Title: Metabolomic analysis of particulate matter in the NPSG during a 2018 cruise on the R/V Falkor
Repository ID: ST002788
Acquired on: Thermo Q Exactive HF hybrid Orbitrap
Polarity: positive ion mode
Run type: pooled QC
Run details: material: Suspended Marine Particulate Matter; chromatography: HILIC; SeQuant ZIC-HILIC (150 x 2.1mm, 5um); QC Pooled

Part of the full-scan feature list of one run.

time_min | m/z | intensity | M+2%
9.20 | 550.563 | 9.3e4 | -
9.20 | 502.052 | 7.5e4 | -
9.20 | 526.557 | 7.1e4 | -
9.20 | 817.076 | 6.6e4 | -
9.20 | 140.082 | 6.0e4 | -
9.20 | 725.050 | 6.0e4 | -
9.20 | 95.048 | 5.1e4 | -
9.20 | 254.901 | 4.6e4 | -
9.21 | 232.044 | 1.2e5 | -
9.21 | 314.544 | 9.7e4 | -
9.21 | 598.023 | 7.3e4 | -
9.21 | 872.575 | 6.3e4 | -
9.23 | 871.079 | 3.2e5 | -
9.23 | 471.557 | 1.7e5 | -
9.23 | 500.054 | 1.5e5 | -
9.23 | 359.509 | 9.7e4 | -
9.23 | 869.080 | 8.6e4 | -
9.23 | 148.061 | 7.7e4 | -
9.23 | 823.067 | 6.8e4 | -
9.23 | 183.161 | 6.3e4 | -
9.23 | 357.512 | 4.5e4 | -
9.23 | 162.076 | 4.5e4 | -
9.25 | 186.160 | 3.5e5 | -
9.25 | 116.107 | 3.1e5 | -
9.25 | 365.550 | 3.0e5 | -
9.25 | 713.567 | 2.0e5 | -
9.25 | 505.048 | 2.0e5 | -
9.25 | 472.556 | 1.8e5 | -
9.25 | 600.020 | 1.5e5 | -
9.25 | 122.072 | 1.4e5 | -
9.25 | 90.092 | 1.3e5 | -
9.25 | 60.082 | 1.1e5 | -
9.25 | 763.024 | 1.1e5 | -
9.25 | 105.104 | 1.0e5 | -
9.25 | 422.548 | 8.3e4 | -
9.25 | 601.070 | 6.6e4 | -
9.25 | 722.052 | 6.3e4 | -
9.25 | 501.005 | 6.2e4 | -
9.25 | 871.576 | 5.3e4 | -
9.26 | 101.108 | 3.9e5 | -
9.26 | 344.042 | 2.8e5 | -
9.26 | 557.053 | 2.4e5 | -
9.26 | 366.549 | 2.0e5 | -
9.26 | 289.041 | 2.0e5 | -
9.26 | 73.035 | 8.9e4 | -
9.26 | 875.570 | 8.9e4 | -
9.26 | 579.562 | 8.2e4 | -
9.26 | 343.042 | 4.9e4 | -
9.28 | 656.070 | 3.1e5 | -
9.28 | 337.051 | 2.7e5 | -
9.28 | 723.052 | 2.2e5 | -
9.28 | 714.566 | 2.1e5 | 55
9.28 | 664.059 | 2.1e5 | -
9.28 | 553.558 | 2.1e5 | -
9.28 | 551.561 | 1.7e5 | -
9.28 | 184.145 | 1.7e5 | -
9.28 | 443.058 | 1.6e5 | -
9.28 | 421.549 | 1.5e5 | -
9.28 | 416.557 | 1.5e5 | -
9.28 | 470.559 | 1.2e5 | -
9.28 | 394.048 | 1.1e5 | -
9.28 | 819.073 | 1.1e5 | -
9.28 | 599.022 | 1.1e5 | -
9.28 | 548.066 | 1.1e5 | -
9.28 | 606.561 | 5.9e4 | -
9.28 | 602.068 | 5.3e4 | -
9.28 | 194.070 | 5.2e4 | -
9.28 | 880.065 | 4.7e4 | -
9.29 | 662.061 | 3.9e5 | -
9.29 | 603.066 | 3.4e5 | -
9.29 | 549.065 | 2.5e5 | -
9.29 | 870.080 | 1.8e5 | -
9.29 | 712.569 | 1.8e5 | -
9.29 | 552.560 | 1.7e5 | -
9.29 | 392.052 | 1.7e5 | -
9.29 | 554.557 | 1.6e5 | -
9.29 | 761.028 | 1.4e5 | -
9.29 | 473.554 | 1.3e5 | -
9.29 | 363.553 | 1.3e5 | -
9.29 | 762.026 | 1.2e5 | -
9.29 | 555.556 | 1.2e5 | -
9.29 | 601.019 | 1.2e5 | -
9.29 | 821.070 | 1.0e5 | -
9.29 | 140.107 | 9.8e4 | -
9.29 | 525.559 | 9.2e4 | -
9.29 | 234.041 | 7.6e4 | -
9.29 | 741.564 | 7.6e4 | -
9.29 | 440.012 | 6.4e4 | -
9.29 | 737.571 | 6.1e4 | -
9.31 | 417.555 | 3.3e5 | -
9.31 | 201.123 | 2.1e5 | -
9.31 | 86.097 | 1.5e5 | -
9.31 | 88.064 | 1.3e5 | -
9.31 | 710.571 | 1.0e5 | -
9.31 | 368.546 | 6.0e4 | -
9.31 | 502.002 | 4.6e4 | -
9.31 | 613.052 | 4.4e4 | -
9.32 | 111.040 | 2.4e5 | -
9.32 | 71.038 | 1.7e5 | -
9.32 | 134.118 | 1.6e5 | -
